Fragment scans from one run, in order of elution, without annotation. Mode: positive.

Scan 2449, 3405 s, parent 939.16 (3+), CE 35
1581.02 (254)
1464.89 (358)
1463.95 (648)
1452.80 (354)
1451.85 (410)
1365.74 (278)
1364.95 (318)
1354.02 (443)
1352.88 (515)
1348.00 (486)
1344.90 (236)
1335.27 (404)
1286.01 (358)
1282.80 (246)
1281.70 (354)
1237.66 (319)
1236.77 (999)
1171.03 (468)
1168.73 (648)
1125.55 (238)
1091.60 (381)
1090.84 (546)
1075.21 (232)
1074.14 (262)
1006.73 (704)
920.91 (387)
909.83 (316)
897.64 (279)
896.89 (265)
893.34 (518)
879.67 (257)
768.87 (254)
677.15 (832)
669.46 (582)
619.18 (272)
585.12 (429)

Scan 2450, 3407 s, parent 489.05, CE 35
488.78 (36)
487.55 (24)
479.53 (15)
472.16 (20)
471.03 (279)
470.23 (98)
469.23 (27)
468.62 (30)
459.95 (14)
452.93 (30)
451.76 (31)
450.92 (29)
448.24 (54)
447.28 (25)
446.22 (23)
445.15 (38)
444.26 (14)
443.30 (63)
442.18 (23)
430.14 (110)
429.03 (66)
426.12 (13)
418.63 (44)
417.83 (16)
416.59 (26)
403.02 (13)
401.03 (999)
396.45 (17)
395.26 (62)
394.34 (39)
393.04 (34)
375.04 (106)
357.20 (14)
352.88 (12)
323.20 (15)
297.45 (14)

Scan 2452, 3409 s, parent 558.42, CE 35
549.51 (21)
541.29 (999)
540.69 (117)
540.06 (205)
539.22 (31)
538.02 (37)
531.42 (13)
524.32 (14)
523.23 (23)
522.08 (33)
517.01 (35)
516.08 (14)
514.82 (24)
513.89 (36)
512.49 (16)
500.12 (31)
499.14 (106)
498.30 (41)
496.20 (26)
495.20 (15)
465.30 (15)
464.25 (22)
445.13 (31)
444.00 (71)
423.13 (18)
421.34 (15)
406.85 (17)
349.04 (50)
331.08 (12)
291.27 (35)
290.65 (20)
265.30 (14)
233.19 (56)
232.47 (31)
217.20 (19)
174.98 (38)

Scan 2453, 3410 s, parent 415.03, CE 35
414.95 (12)
399.13 (62)
397.08 (131)
396.11 (61)
394.73 (16)
374.10 (26)
369.35 (12)
357.90 (12)
355.03 (21)
344.99 (104)
344.31 (47)
326.96 (999)
321.08 (20)
320.25 (11)
301.02 (20)

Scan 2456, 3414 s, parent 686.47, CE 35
668.53 (999)
658.73 (12)
650.20 (21)
627.30 (38)
626.69 (24)
592.29 (14)
572.18 (56)
511.20 (47)
483.48 (17)

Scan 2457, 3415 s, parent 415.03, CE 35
414.83 (17)
399.29 (34)
398.67 (22)
397.09 (118)
396.21 (62)
395.19 (12)
386.30 (10)
379.19 (11)
373.00 (11)
372.25 (10)
371.05 (12)
369.45 (12)
368.29 (10)
356.14 (14)
355.09 (15)
344.95 (57)
344.28 (48)
327.01 (999)
320.63 (17)
301.03 (43)

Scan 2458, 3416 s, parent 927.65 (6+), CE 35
1201.30 (538)
1193.34 (333)
1179.82 (783)
1161.12 (519)
1158.23 (374)
1154.73 (734)
1138.93 (586)
1129.58 (351)
1104.16 (468)
1065.45 (332)
1062.15 (672)
1012.64 (376)
1011.25 (477)
999.97 (343)
998.32 (403)
990.58 (325)
969.63 (662)
960.72 (482)
916.03 (474)
909.14 (741)
904.90 (578)
900.59 (329)
899.96 (678)
895.47 (380)
874.92 (523)
868.12 (510)
867.40 (539)
857.38 (411)
845.47 (332)
835.02 (422)
819.15 (375)
813.08 (999)
812.26 (522)
791.01 (362)
766.37 (646)
758.84 (646)

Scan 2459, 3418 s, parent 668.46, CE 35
658.78 (69)
650.61 (999)
650.00 (352)
648.37 (43)
633.25 (65)
632.15 (94)
624.17 (44)
612.23 (33)
610.29 (33)
608.91 (316)
607.98 (48)
606.98 (69)
604.52 (51)
595.79 (33)
575.02 (95)
573.99 (46)
573.20 (72)
571.82 (78)
567.82 (37)
554.59 (60)
553.86 (247)
533.07 (34)
532.13 (42)
504.98 (36)
493.68 (101)
485.40 (415)
483.11 (42)
467.39 (257)
450.21 (34)
414.28 (87)
396.20 (61)
368.36 (468)
351.40 (59)
350.25 (34)
296.03 (36)
229.22 (87)

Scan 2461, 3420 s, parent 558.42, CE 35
549.73 (10)
541.21 (999)
540.03 (225)
538.25 (11)
522.76 (36)
521.91 (33)
520.82 (11)
516.99 (40)
515.13 (14)
514.53 (10)
513.72 (16)
512.25 (17)
507.35 (11)
502.13 (13)
499.01 (75)
498.13 (18)
496.97 (17)
495.50 (11)
494.78 (29)
487.23 (13)
486.28 (13)
483.44 (12)
472.96 (11)
465.05 (62)
463.81 (24)
444.11 (69)
442.22 (17)
425.19 (15)
423.22 (13)
422.61 (10)
406.91 (30)
348.89 (59)
290.87 (97)
232.98 (83)
175.07 (33)

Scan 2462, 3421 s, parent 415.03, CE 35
399.07 (40)
397.08 (83)
396.23 (75)
395.02 (12)
374.11 (15)
371.11 (11)
355.13 (13)
344.81 (137)
327.06 (999)
321.10 (26)
301.08 (22)

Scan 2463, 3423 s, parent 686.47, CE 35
668.56 (999)
667.45 (84)
666.30 (24)
662.51 (12)
659.24 (13)
658.15 (18)
655.98 (16)
650.20 (27)
649.33 (24)
644.70 (16)
642.31 (28)
639.97 (20)
627.95 (19)
626.81 (105)
625.49 (18)
623.08 (22)
613.09 (20)
607.02 (19)
599.30 (14)
592.17 (15)
591.23 (26)
590.08 (18)
585.04 (16)
572.96 (27)
571.90 (157)
570.56 (44)
554.70 (17)
550.05 (41)
514.31 (15)
511.48 (14)
510.85 (15)
503.70 (17)
483.43 (16)
431.28 (13)
342.92 (15)
341.26 (13)

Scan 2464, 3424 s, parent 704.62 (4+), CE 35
960.33 (295)
909.98 (203)
897.84 (110)
891.55 (116)
890.82 (268)
874.34 (734)
857.82 (212)
824.78 (961)
769.08 (218)
768.13 (999)
759.42 (112)
733.47 (113)
732.72 (992)
688.18 (106)
687.09 (451)
686.11 (272)
685.22 (138)
684.50 (216)
677.27 (385)
669.02 (106)
668.24 (201)
665.15 (103)
659.32 (139)
645.07 (118)
642.46 (145)
641.53 (665)
592.45 (121)
591.10 (217)
585.09 (499)
575.91 (125)
568.38 (108)
535.45 (334)
527.01 (159)
526.38 (147)
504.19 (146)
500.02 (167)

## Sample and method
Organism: Homo sapiens
MS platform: Thermo LTQ XL
Fraction: gel slice K
Material: sweat
Method: gel loaded with 2ug_Protein
Treatment: exercise on treadmill
Sample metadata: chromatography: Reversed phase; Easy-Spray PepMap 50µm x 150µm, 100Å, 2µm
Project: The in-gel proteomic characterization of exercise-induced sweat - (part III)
